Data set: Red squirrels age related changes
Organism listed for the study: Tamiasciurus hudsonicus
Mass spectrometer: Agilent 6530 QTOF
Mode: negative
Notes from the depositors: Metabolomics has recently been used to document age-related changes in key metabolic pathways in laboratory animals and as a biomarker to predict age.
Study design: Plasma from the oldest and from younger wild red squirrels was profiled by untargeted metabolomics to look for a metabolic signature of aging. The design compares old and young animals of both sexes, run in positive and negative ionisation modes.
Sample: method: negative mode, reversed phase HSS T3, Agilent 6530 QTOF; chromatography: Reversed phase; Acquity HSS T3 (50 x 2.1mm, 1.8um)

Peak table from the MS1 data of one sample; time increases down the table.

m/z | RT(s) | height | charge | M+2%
659.331 | 1371 | 2.1e3 | - | -
548.285 | 1371 | 1.9e3 | - | -
660.332 | 1371 | 1.7e3 | - | -
564.239 | 1371 | 4.4e3 | - | -
620.345 | 1371 | 4.3e3 | 1 | -
528.259 | 1371 | 4.0e3 | - | -
656.322 | 1371 | 2.9e3 | - | -
626.320 | 1371 | 1.9e3 | - | -
475.355 | 1372 | 1.1e4 | 1 | 57
369.332 | 1372 | 4.4e3 | 1 | -
622.357 | 1372 | 3.7e3 | - | -
586.263 | 1372 | 3.3e3 | 1 | -
572.275 | 1372 | 3.3e3 | - | -
634.351 | 1372 | 3.1e3 | 1 | -
850.593 | 1372 | 2.5e3 | - | -
913.650 | 1372 | 2.1e3 | - | -
488.160 | 1372 | 1.7e3 | - | -
368.245 | 1372 | 1.1e4 | - | -
497.389 | 1372 | 7.8e3 | 1 | -
370.244 | 1372 | 4.4e3 | - | -
851.603 | 1372 | 3.9e3 | 1 | -
501.339 | 1372 | 3.6e3 | - | -
683.463 | 1372 | 3.5e3 | - | -
873.630 | 1372 | 3.4e3 | - | -
457.314 | 1372 | 3.0e3 | - | -
321.219 | 1372 | 2.3e3 | - | -
353.186 | 1372 | 2.2e3 | - | -
532.373 | 1372 | 2.0e3 | - | -
745.529 | 1372 | 1.9e3 | - | -
915.663 | 1372 | 1.9e3 | - | -
371.238 | 1372 | 1.9e3 | - | -
207.923 | 1372 | 1.6e3 | - | -
442.370 | 1372 | 1.5e3 | - | -
416.078 | 1373 | 1.1e4 | - | -
554.391 | 1373 | 1.0e4 | 1 | 14
418.073 | 1373 | 1.0e4 | 1 | 37
563.430 | 1373 | 1.0e4 | 1 | -
409.332 | 1373 | 9.2e3 | 1 | -
583.467 | 1373 | 8.9e3 | - | -
479.372 | 1373 | 8.8e3 | - | -
412.125 | 1373 | 8.6e3 | 1 | 63
373.237 | 1373 | 8.3e3 | - | -
495.400 | 1373 | 7.8e3 | - | -
397.332 | 1373 | 7.5e3 | 1 | -
437.331 | 1373 | 7.5e3 | - | -
419.321 | 1373 | 7.5e3 | - | -
418.156 | 1373 | 7.2e3 | 1 | 41
391.208 | 1373 | 7.0e3 | 1 | -
215.033 | 1373 | 6.3e3 | - | -
191.860 | 1373 | 5.8e3 | - | -
652.405 | 1373 | 5.6e3 | 1 | -
442.168 | 1373 | 5.6e3 | 1 | -
688.436 | 1373 | 5.0e3 | - | -
432.138 | 1373 | 4.8e3 | 1 | 49
605.444 | 1373 | 4.6e3 | 1 | -
823.628 | 1373 | 4.0e3 | 1 | 57
811.674 | 1373 | 4.0e3 | 1 | -
652.537 | 1373 | 3.9e3 | - | -
864.569 | 1373 | 3.7e3 | 1 | -
470.352 | 1373 | 3.6e3 | - | -
424.149 | 1373 | 3.6e3 | 1 | -
644.410 | 1373 | 3.5e3 | - | -
384.162 | 1373 | 3.3e3 | - | -
363.210 | 1373 | 3.3e3 | - | -
117.928 | 1373 | 3.3e3 | - | -
848.652 | 1373 | 3.3e3 | - | -
625.465 | 1373 | 3.1e3 | - | -
179.056 | 1373 | 2.8e3 | - | -
805.657 | 1373 | 2.8e3 | 1 | -
663.424 | 1373 | 2.7e3 | - | -
669.428 | 1373 | 2.6e3 | - | -
645.432 | 1373 | 2.5e3 | - | -
326.189 | 1373 | 2.3e3 | - | -
775.551 | 1373 | 2.2e3 | - | -
670.429 | 1373 | 2.1e3 | - | -
405.172 | 1373 | 2.1e3 | - | -
759.519 | 1373 | 1.8e3 | - | -
195.853 | 1373 | 1.8e3 | - | -
529.276 | 1373 | 1.8e3 | - | -
891.629 | 1373 | 1.8e3 | - | -
462.337 | 1373 | 1.7e3 | - | -
747.536 | 1373 | 1.7e3 | - | -
796.518 | 1373 | 1.6e3 | - | -
114.934 | 1373 | 1.5e3 | - | -
835.557 | 1373 | 1.5e3 | - | -
607.460 | 1373 | 9.0e3 | 1 | -
397.234 | 1373 | 6.9e3 | - | -
193.857 | 1373 | 5.6e3 | - | -
400.157 | 1373 | 5.1e3 | 1 | -
549.431 | 1373 | 4.1e3 | - | -
372.140 | 1373 | 3.8e3 | - | -
581.440 | 1373 | 3.6e3 | - | -
242.176 | 1373 | 3.5e3 | - | -
575.447 | 1373 | 3.4e3 | - | -
633.464 | 1373 | 3.0e3 | 1 | -
387.207 | 1373 | 2.7e3 | - | -
807.510 | 1373 | 2.6e3 | - | -
278.152 | 1373 | 2.6e3 | - | -
383.105 | 1373 | 2.4e3 | - | -
629.416 | 1373 | 2.4e3 | - | -
